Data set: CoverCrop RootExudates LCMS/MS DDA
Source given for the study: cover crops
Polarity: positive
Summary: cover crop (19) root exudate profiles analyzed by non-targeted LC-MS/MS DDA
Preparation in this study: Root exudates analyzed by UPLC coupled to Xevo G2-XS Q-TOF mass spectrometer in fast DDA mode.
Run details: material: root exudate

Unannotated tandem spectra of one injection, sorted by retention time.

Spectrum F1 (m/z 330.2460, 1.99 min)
strong (>30%): 238.1830 295.2416 312.2675
medium (5-30%): 72.0817 72.0861 85.0914 98.0591 112.1095 112.1148 122.1102 129.1373 136.1217 142.0829 155.0722 155.1167 220.1706 224.1675 251.0805 294.2547 295.2216 312.2516 313.2748

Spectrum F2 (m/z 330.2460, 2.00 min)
strong (>30%): 238.1827 295.2432 312.2647
medium (5-30%): 84.0819 98.0680 112.1114 129.1422 130.0954 131.0913 136.1116 138.1278 149.1028 150.1068 152.9674 155.1184 166.0012 175.1195 220.1768 255.2093 277.2282 312.2797 313.2725

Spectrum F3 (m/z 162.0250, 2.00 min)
strong (>30%): 89.0366 106.0663 116.0501 122.0602
medium (5-30%): 78.0333 79.0516 80.0603 89.0456 94.0616 106.0317 107.0363 107.0503 117.0558 131.0803 134.0618 134.0984 143.0782 144.0452 144.0537 144.0849 145.0690 146.0949

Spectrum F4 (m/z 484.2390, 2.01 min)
strong (>30%): 177.0539 234.1125 251.1457 305.1828 322.2065 467.2496
medium (5-30%): 101.0803 146.1661 149.0697 234.1397 249.0372 251.1239 251.1335 252.1424 276.9952 306.1964 322.2245 323.1275 323.2088 323.3879 337.1811 396.1693

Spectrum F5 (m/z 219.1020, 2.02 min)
strong (>30%): 86.0992
medium (5-30%): 60.0446 60.0499 82.0348 90.0591 98.0262 108.0801 112.1186 120.0798 122.1012 123.0968 124.0723 126.0996 128.0569 145.0809 145.0896 146.0556 146.0687 158.1081 160.1110 190.0746 202.0324

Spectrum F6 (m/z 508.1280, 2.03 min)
strong (>30%): 183.0649 207.0668 225.0766
medium (5-30%): 84.0853 97.0345 99.0459 109.0238 127.0356 145.0549 150.0986 183.0787 200.9721 205.0697 208.0689 219.1395 220.1047 225.0658 226.0776 247.1312 270.7821 345.1283 370.0311

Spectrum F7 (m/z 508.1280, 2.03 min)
strong (>30%): 183.0662 207.0670 225.0778
medium (5-30%): 123.0457 144.1047 148.0849 175.0367 175.1170 184.0633 185.0871 207.0782 223.0668 226.0814 248.2549 273.1651 285.1389 291.0947 345.1230 346.1279 352.0689 369.1332 395.2231

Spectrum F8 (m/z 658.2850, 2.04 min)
strong (>30%): 496.2470
medium (5-30%): 152.0940 211.1537 219.1393 227.0945 232.0516 250.1191 253.0597 264.0782 266.0941 268.1657 279.0375 325.1161 348.1053 394.1830 412.1331 477.0913 479.2130 497.2393 497.2637 544.1572 641.7374

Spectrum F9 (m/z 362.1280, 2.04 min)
strong (>30%): 201.1257
medium (5-30%): 86.0938 86.0987 88.0370 120.0480 130.1044 177.0811 183.1144 185.0665 195.0771 199.0802 201.0500 206.0489 214.0928 230.0814 231.0864 238.1575 241.0995 245.1351 262.1368 278.0384 340.2185

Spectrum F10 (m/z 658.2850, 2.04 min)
strong (>30%): 496.2420 496.2640 497.2514
medium (5-30%): 175.1183 208.0141 272.1743 296.1281 307.0974 330.0842 351.1005 370.1726 383.1614 388.1023 391.1479 397.1816 476.0801 478.2212 480.2180 497.2314 497.2708 640.2316 642.2781

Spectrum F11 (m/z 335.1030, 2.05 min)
strong (>30%): 136.0642 160.0781 173.0791 254.0815
medium (5-30%): 86.0958 97.0615 116.0217 158.0648 159.0698 160.0346 172.0836 173.0957 174.0902 180.0789 186.0556 224.0622 229.1048 236.0827 244.0637 256.0553 290.1651 319.1176

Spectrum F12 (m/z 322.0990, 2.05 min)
strong (>30%): 160.0769 177.0547
medium (5-30%): 85.0294 114.1061 120.0610 125.0275 129.0973 130.0741 139.9546 142.0625 142.0675 143.0682 144.0788 145.0458 161.0751 175.1122 175.1193 194.1323 234.1144 258.1425 280.1491 304.1667
